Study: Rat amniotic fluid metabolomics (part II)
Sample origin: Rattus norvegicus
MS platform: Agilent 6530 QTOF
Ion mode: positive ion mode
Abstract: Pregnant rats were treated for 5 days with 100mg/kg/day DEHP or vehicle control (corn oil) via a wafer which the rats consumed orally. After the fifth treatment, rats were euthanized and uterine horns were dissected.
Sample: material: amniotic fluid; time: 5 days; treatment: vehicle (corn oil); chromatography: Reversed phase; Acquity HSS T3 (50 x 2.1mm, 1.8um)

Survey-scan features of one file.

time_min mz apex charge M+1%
24.67 819.538 7.0e3 - -
24.67 591.263 5.1e3 1 48
24.67 423.294 3.8e3 - -
24.67 577.285 3.3e3 - -
24.67 813.516 2.5e3 2 68
24.67 819.021 2.3e3 - -
24.67 791.550 2.3e3 - -
24.67 786.050 2.2e3 - -
24.67 754.042 1.1e4 1 25
24.67 395.749 8.8e3 2 57
24.67 762.528 7.2e3 2 80
24.67 787.540 5.0e3 2 90
24.67 438.742 3.8e3 2 57
24.67 416.272 3.0e3 - -
24.67 783.040 2.9e3 2 117
24.67 886.513 2.7e3 - -
24.67 876.502 2.2e3 1 51
24.68 478.332 7.4e3 - -
24.68 836.497 7.1e3 1 62
24.68 396.748 4.6e3 2 54
24.68 451.741 4.2e3 2 64
24.68 826.504 3.9e3 1 52
24.68 764.547 3.1e3 - -
24.68 820.530 2.3e3 - -
24.69 816.526 7.5e3 1 49
24.69 354.194 3.4e3 1 29
24.69 834.590 2.9e3 - -
24.69 446.727 2.0e3 - -
24.70 794.569 4.3e3 1 56
24.70 910.491 2.9e3 1 56
24.71 615.140 2.6e3 - -
24.71 610.183 2.1e3 1 51
24.72 799.676 3.9e3 - -
24.72 782.052 2.1e3 - -
24.72 290.933 2.0e3 - -
24.73 807.572 1.1e4 1 41
24.73 185.109 5.2e3 - -
24.73 182.970 4.2e3 1 22
24.74 750.543 1.1e4 1 53
24.74 394.749 1.0e4 2 67
24.74 772.537 6.6e3 1 66
24.74 874.544 2.5e3 1 55
24.74 272.948 2.2e3 - -
24.74 161.972 2.2e3 - -
24.74 305.019 2.2e3 - -
24.74 865.729 2.0e3 1 71
24.74 229.944 2.0e3 - -
24.75 412.764 3.3e3 - -
24.75 413.758 2.0e3 - -
24.76 403.772 9.9e3 2 50
24.76 127.957 7.8e3 - -
24.76 770.579 3.7e3 - -
24.76 146.958 2.7e3 - -
24.76 858.557 2.3e3 - -
24.77 483.379 2.1e3 - -
24.77 770.059 3.6e3 - -
24.77 398.288 2.7e3 - -
24.77 795.058 1.9e3 - -
24.78 766.570 7.7e3 1 51
24.78 744.590 3.3e3 1 47
24.78 818.572 2.8e3 1 61
24.78 787.066 2.5e3 - -
24.78 718.546 2.2e3 - -
24.78 787.559 2.1e3 - -
24.79 798.544 2.8e3 1 65
24.79 378.752 2.0e3 - -
24.80 836.516 2.9e3 1 66
24.80 847.541 2.4e3 2 69
24.80 767.048 2.1e3 - -
24.80 771.566 1.9e3 - -
24.81 788.543 8.7e3 2 99
24.81 339.185 7.4e3 - -
24.81 834.536 4.7e3 1 66
24.81 808.551 3.8e3 2 73
24.81 409.755 3.6e3 2 52
24.81 843.531 3.3e3 - -
24.81 845.032 2.6e3 - -
24.81 407.758 2.4e3 2 68
24.81 548.022 2.3e3 3 102
24.81 831.542 2.2e3 2 70
24.81 791.040 2.1e3 - -
24.82 862.512 7.9e3 1 56
24.82 813.552 6.4e3 2 89
24.82 408.758 6.3e3 2 49
24.82 852.521 4.5e3 - -
24.82 401.768 4.1e3 2 39
24.82 391.776 3.6e3 2 59
24.82 800.551 2.1e3 - -
24.82 822.536 1.9e3 2 74
24.82 464.749 7.3e3 2 51
24.82 451.749 5.6e3 2 53
24.82 341.180 3.3e3 1 31
24.82 854.489 3.2e3 1 58
24.83 842.529 7.0e3 - -
24.83 459.735 2.9e3 2 58
24.83 937.503 2.0e3 - -
24.84 757.578 3.9e3 1 48
24.84 425.279 2.4e3 - -
24.84 902.508 2.0e3 - -
24.86 734.601 5.5e3 1 39
